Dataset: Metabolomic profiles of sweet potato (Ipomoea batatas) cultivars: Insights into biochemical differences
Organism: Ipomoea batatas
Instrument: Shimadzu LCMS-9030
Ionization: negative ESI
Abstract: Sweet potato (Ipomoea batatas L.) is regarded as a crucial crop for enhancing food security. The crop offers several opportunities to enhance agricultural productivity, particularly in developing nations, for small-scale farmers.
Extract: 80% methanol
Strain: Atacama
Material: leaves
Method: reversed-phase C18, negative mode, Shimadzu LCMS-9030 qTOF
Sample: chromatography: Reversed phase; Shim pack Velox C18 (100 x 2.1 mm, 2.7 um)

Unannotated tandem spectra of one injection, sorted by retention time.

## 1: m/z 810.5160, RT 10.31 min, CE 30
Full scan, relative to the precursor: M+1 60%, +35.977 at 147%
m/z 508.8799; 100.0

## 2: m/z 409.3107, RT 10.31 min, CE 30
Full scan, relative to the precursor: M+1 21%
m/z 335.2402; 13.5 / 409.3098; 100.0

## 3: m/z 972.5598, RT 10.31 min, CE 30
m/z 972.5521; 100.0

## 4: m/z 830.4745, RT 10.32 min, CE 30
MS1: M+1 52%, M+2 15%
m/z 116.9282; 100.0

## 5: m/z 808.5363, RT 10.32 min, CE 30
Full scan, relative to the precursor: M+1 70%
m/z 712.5413; 100.0

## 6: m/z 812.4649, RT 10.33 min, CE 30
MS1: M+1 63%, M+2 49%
m/z 616.3995; 40.0 / 776.4406; 100.0 / 812.4639; 77.9

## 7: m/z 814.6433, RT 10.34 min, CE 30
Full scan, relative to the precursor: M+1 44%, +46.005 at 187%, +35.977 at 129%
m/z 410.3661; 100.0 / 814.6381; 97.7

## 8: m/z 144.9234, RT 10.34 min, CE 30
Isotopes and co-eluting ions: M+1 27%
m/z 100.9333; 100.0

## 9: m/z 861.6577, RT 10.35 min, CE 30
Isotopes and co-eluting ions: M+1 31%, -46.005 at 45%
m/z 221.4341; 5.5 / 411.3688; 20.2 / 815.6466; 100.0

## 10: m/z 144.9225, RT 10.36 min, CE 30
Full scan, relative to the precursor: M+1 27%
m/z 100.9337; 100.0

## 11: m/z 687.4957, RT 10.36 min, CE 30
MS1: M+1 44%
m/z 255.2318; 41.3 / 280.2333; 28.6 / 281.2483; 100.0

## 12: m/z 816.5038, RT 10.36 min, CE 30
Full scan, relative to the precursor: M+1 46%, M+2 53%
m/z 102.9572; 100.0

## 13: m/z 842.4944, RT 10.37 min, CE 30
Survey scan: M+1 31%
m/z 128.9496; 100.0

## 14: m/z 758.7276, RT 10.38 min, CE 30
m/z 119.0347; 7.3 / 179.0552; 6.2 / 532.4751; 37.7 / 550.4851; 18.5 / 712.5380; 100.0

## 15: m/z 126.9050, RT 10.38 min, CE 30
m/z 126.9059; 100.0

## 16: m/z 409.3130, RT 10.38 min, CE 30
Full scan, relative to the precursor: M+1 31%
m/z 409.3134; 100.0

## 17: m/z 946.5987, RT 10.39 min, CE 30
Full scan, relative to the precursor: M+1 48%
m/z 130.9440; 100.0

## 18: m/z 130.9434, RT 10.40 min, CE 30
m/z 100.9333; 100.0

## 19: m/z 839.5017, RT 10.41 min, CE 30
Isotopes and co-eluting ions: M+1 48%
m/z 272.0147; 3.7 / 839.5018; 100.0

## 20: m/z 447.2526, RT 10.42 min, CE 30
m/z 279.2347; 100.0

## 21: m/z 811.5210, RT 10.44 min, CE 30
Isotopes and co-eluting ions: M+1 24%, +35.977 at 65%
m/z 175.5157; 75.2 / 765.4592; 100.0

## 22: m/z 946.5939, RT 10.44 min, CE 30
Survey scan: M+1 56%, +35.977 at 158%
m/z 130.9437; 100.0 / 350.1048; 10.6

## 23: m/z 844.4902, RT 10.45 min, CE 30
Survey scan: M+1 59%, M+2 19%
m/z 100.9336; 39.5 / 130.9439; 100.0

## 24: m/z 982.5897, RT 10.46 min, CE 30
m/z 277.2169; 100.0 / 278.2226; 44.0 / 379.1281; 29.0 / 397.1378; 64.1 / 676.3683; 25.4

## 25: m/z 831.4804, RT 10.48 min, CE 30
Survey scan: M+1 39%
m/z 116.9276; 100.0 / 117.9286; 23.5

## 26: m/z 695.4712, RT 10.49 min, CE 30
m/z 152.9946; 52.0 / 279.2343; 87.3 / 415.2256; 100.0 / 588.1474; 24.7 / 695.4697; 30.4

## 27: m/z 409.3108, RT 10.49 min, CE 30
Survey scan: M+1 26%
m/z 335.2410; 10.5 / 409.3120; 100.0

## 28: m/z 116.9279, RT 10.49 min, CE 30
m/z 100.9248; 100.0

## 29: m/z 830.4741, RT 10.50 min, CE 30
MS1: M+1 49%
m/z 116.9285; 100.0

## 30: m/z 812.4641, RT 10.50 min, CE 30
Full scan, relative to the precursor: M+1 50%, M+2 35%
m/z 776.4396; 100.0 / 812.4584; 69.6

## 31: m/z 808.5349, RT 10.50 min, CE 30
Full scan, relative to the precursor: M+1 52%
m/z 727.6633; 100.0

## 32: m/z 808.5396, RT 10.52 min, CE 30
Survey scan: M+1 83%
m/z 712.5349; 100.0

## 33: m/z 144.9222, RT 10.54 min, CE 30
m/z 100.9342; 100.0

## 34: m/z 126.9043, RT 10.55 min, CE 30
m/z 126.9045; 100.0

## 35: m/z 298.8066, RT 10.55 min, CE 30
m/z 126.9049; 100.0

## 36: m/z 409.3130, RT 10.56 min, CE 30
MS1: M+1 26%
m/z 409.3116; 100.0

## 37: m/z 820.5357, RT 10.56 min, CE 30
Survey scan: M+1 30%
m/z 277.2155; 83.2 / 278.2206; 100.0

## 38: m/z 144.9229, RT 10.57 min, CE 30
m/z 100.9324; 100.0

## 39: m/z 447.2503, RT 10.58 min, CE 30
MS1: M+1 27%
m/z 279.2338; 100.0

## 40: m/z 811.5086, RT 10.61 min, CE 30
m/z 320.5751; 100.0

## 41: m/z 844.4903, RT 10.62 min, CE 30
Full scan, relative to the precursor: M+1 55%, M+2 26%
m/z 100.9330; 42.6 / 130.9436; 100.0 / 479.9530; 5.3

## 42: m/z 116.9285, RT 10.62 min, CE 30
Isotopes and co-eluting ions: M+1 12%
m/z 116.9201; 100.0

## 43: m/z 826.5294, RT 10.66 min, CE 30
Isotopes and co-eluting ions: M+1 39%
m/z 112.9844; 100.0

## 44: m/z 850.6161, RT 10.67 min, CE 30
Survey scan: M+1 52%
m/z 409.2529; 32.7 / 814.6455; 100.0

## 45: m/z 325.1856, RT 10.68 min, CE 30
m/z 183.0125; 100.0 / 325.1838; 89.2

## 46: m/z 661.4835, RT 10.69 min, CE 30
m/z 255.2340; 100.0

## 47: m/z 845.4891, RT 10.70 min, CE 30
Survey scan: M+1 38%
m/z 100.9330; 56.6 / 130.9431; 100.0 / 131.9444; 64.3 / 609.2740; 20.9

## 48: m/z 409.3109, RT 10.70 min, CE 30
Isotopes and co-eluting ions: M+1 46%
m/z 335.2428; 5.7 / 409.3124; 100.0

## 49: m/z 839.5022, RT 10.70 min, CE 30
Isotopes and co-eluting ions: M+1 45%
m/z 839.5007; 100.0

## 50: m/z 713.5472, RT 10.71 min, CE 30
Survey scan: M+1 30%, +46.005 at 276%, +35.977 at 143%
m/z 533.4844; 100.0

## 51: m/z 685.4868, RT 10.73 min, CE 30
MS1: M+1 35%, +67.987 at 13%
m/z 255.2332; 41.7 / 279.2325; 100.0 / 423.2622; 9.5 / 449.2708; 12.9

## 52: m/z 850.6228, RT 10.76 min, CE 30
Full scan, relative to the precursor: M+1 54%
m/z 119.2029; 17.8 / 814.6492; 100.0

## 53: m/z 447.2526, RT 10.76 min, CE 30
m/z 279.2323; 100.0

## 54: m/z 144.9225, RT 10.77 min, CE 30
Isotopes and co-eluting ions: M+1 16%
m/z 100.9341; 100.0

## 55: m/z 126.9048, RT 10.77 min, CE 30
m/z 126.9040; 100.0

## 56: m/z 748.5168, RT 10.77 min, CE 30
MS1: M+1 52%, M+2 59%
m/z 712.5420; 100.0

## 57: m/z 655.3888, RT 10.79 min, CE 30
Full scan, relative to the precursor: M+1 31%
m/z 655.3918; 100.0

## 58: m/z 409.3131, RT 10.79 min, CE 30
m/z 335.2382; 11.4 / 409.3122; 100.0

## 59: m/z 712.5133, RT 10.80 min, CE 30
m/z 115.3528; 38.3 / 192.6018; 29.5 / 277.2176; 100.0 / 283.2644; 77.5

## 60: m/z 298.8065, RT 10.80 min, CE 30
m/z 126.9042; 100.0

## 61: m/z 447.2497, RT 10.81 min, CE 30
m/z 279.2334; 100.0 / 279.8454; 21.4

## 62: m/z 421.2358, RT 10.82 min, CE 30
m/z 185.0201; 100.0

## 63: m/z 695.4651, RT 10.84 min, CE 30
m/z 279.2339; 100.0

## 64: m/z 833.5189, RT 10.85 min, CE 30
m/z 385.5372; 6.2 / 833.5203; 100.0

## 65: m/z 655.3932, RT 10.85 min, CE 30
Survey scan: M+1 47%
m/z 160.6094; 4.9 / 655.3915; 100.0

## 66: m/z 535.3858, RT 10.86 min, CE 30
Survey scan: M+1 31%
m/z 149.9004; 100.0

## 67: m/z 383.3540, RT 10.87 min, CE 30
m/z 337.3488; 100.0

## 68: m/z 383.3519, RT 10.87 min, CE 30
m/z 337.3485; 100.0

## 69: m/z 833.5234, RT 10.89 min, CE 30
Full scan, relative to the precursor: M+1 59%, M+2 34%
m/z 833.5169; 100.0

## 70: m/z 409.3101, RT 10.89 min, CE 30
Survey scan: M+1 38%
m/z 335.2361; 8.8 / 345.1539; 5.3 / 409.3112; 100.0

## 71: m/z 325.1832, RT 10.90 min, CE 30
m/z 183.0123; 100.0 / 325.1811; 46.7

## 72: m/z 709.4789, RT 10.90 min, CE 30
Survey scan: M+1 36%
m/z 279.2335; 100.0

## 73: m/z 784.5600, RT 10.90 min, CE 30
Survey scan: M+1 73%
m/z 738.5574; 100.0

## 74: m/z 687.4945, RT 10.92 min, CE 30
m/z 255.2338; 38.1 / 281.2485; 100.0 / 583.0764; 9.5

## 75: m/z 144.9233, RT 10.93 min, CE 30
m/z 100.9341; 100.0

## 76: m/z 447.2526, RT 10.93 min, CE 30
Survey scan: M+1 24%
m/z 279.2323; 100.0

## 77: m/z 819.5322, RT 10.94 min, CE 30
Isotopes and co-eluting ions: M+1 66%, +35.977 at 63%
m/z 277.2154; 100.0 / 277.3419; 57.6

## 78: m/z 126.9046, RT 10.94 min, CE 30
m/z 126.9049; 100.0

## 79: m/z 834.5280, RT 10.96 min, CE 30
m/z 834.5187; 100.0

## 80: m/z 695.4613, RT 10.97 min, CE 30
m/z 152.9937; 45.7 / 279.2321; 100.0

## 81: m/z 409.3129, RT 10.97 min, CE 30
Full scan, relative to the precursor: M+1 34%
m/z 363.3581; 3.7 / 409.3127; 100.0

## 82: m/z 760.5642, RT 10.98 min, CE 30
m/z 714.5509; 100.0

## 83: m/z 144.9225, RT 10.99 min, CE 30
m/z 100.9336; 100.0

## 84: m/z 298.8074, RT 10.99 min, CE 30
m/z 126.9044; 100.0

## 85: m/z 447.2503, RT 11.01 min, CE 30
m/z 279.2328; 100.0

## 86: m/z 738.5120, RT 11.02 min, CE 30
m/z 279.2322; 100.0 / 738.5064; 67.2

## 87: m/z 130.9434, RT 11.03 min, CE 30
m/z 100.9330; 100.0

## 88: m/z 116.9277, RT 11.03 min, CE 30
m/z 100.9247; 100.0

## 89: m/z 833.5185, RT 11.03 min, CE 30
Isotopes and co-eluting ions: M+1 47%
m/z 833.5195; 100.0

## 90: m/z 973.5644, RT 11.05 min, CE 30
m/z 973.5747; 100.0

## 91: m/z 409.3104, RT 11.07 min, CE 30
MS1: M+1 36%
m/z 409.3119; 100.0

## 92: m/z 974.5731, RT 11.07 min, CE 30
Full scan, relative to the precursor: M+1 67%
m/z 134.6424; 100.0 / 412.5991; 83.5

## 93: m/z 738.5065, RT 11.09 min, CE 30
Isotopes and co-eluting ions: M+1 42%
m/z 279.2271; 47.4 / 279.2367; 100.0 / 738.5131; 77.4

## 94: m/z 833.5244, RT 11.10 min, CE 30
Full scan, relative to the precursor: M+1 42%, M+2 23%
m/z 241.0118; 7.7 / 279.2335; 10.2 / 770.5431; 4.1 / 833.5203; 100.0

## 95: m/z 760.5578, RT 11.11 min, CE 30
m/z 714.5573; 100.0

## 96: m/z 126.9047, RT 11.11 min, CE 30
m/z 126.9063; 100.0

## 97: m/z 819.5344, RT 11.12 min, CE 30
m/z 277.2173; 100.0

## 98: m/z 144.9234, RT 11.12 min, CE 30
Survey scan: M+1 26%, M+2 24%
m/z 100.9339; 100.0

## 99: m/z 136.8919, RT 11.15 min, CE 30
m/z 118.0619; 100.0

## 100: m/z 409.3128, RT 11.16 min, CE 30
m/z 409.3123; 100.0
